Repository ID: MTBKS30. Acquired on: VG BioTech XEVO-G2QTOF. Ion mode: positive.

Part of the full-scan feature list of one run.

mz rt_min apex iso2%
435.147 3.79 1.8e3 -
842.290 3.79 1.5e3 -
690.303 3.79 9.2e2 -
657.335 3.79 8.3e2 -
933.246 3.79 6.4e2 -
1014.425 3.79 1.1e3 -
817.823 3.79 7.0e2 -
1211.017 3.79 6.5e2 -
235.131 3.79 6.0e2 -
417.169 3.79 1.6e3 -
339.106 3.79 7.6e2 -
808.861 3.79 6.9e2 -
211.133 3.79 6.6e2 -
842.258 3.80 5.9e2 -
457.145 3.80 1.1e3 -
603.272 3.80 9.7e2 -
621.239 3.80 7.3e2 -
414.223 3.80 6.0e2 -
842.279 3.80 1.4e3 -
789.349 3.80 1.2e3 -
557.247 3.80 8.7e2 -
438.232 3.80 7.9e2 -
1013.443 3.80 6.9e2 -
933.290 3.80 6.3e2 -
790.369 3.80 1.3e3 -
491.215 3.80 7.8e2 -
611.253 3.80 5.7e2 -
414.160 3.81 8.7e2 -
360.178 3.81 6.5e2 -
205.084 3.81 5.8e2 -
934.258 3.81 5.8e2 -
227.125 3.81 6.0e2 -
401.159 3.81 1.8e3 -
224.163 3.81 1.3e3 -
449.108 3.81 1.2e3 -
414.168 3.81 6.6e2 -
933.286 3.82 1.2e3 -
449.099 3.82 5.6e2 -
265.091 3.83 8.0e2 -
963.267 3.83 7.4e2 -
224.165 3.83 9.8e2 -
473.198 3.83 6.3e2 -
611.163 3.83 6.2e2 -
567.182 3.84 1.9e3 -
207.138 3.84 9.0e2 -
413.222 3.84 8.1e2 -
448.110 3.84 6.4e2 -
963.277 3.84 8.9e2 -
177.054 3.85 1.3e3 -
592.296 3.85 6.8e2 -
127.040 3.85 5.8e2 -
624.289 3.86 7.0e2 -
413.212 3.86 5.7e2 -
158.961 3.86 1.0e3 -
175.149 3.86 6.9e2 -
135.115 3.86 6.9e2 -
233.119 3.87 7.8e2 -
1018.468 3.87 5.9e2 -
606.277 3.87 1.7e3 -
209.153 3.87 5.6e2 -
387.203 3.88 5.6e2 -
175.075 3.88 8.4e2 -
123.081 3.88 7.0e2 -
422.200 3.88 1.5e3 -
325.142 3.88 7.1e2 -
440.239 3.88 5.9e2 -
175.079 3.88 6.8e2 -
227.165 3.89 6.8e2 -
450.113 3.89 6.6e2 -
365.143 3.89 1.1e3 -
365.128 3.89 8.2e2 -
309.119 3.89 6.0e2 -
949.261 3.89 5.7e2 -
1221.315 3.90 1.2e3 -
649.120 3.90 7.8e2 -
309.109 3.90 5.8e2 -
608.291 3.91 9.0e2 -
85.028 3.91 5.6e2 -
309.119 3.91 8.2e2 -
182.081 3.91 7.8e2 -
649.111 3.91 7.2e2 -
1222.332 3.92 6.5e2 -
295.104 3.92 6.3e2 -
1221.350 3.92 5.9e2 -
468.106 3.92 5.7e2 -
129.055 3.92 6.6e2 -
450.110 3.93 1.4e3 -
1274.226 3.93 6.0e2 -
1221.304 3.93 1.1e3 -
363.139 3.93 7.8e2 -
611.095 3.94 1.0e3 -
370.245 3.94 6.3e2 -
433.145 3.94 7.1e2 -
315.146 3.94 6.8e2 -
450.114 3.95 8.8e2 -
163.132 3.95 7.0e2 -
370.240 3.95 8.7e2 -
611.102 3.96 5.7e2 -
476.194 3.96 8.4e2 -
608.296 3.96 5.6e2 -
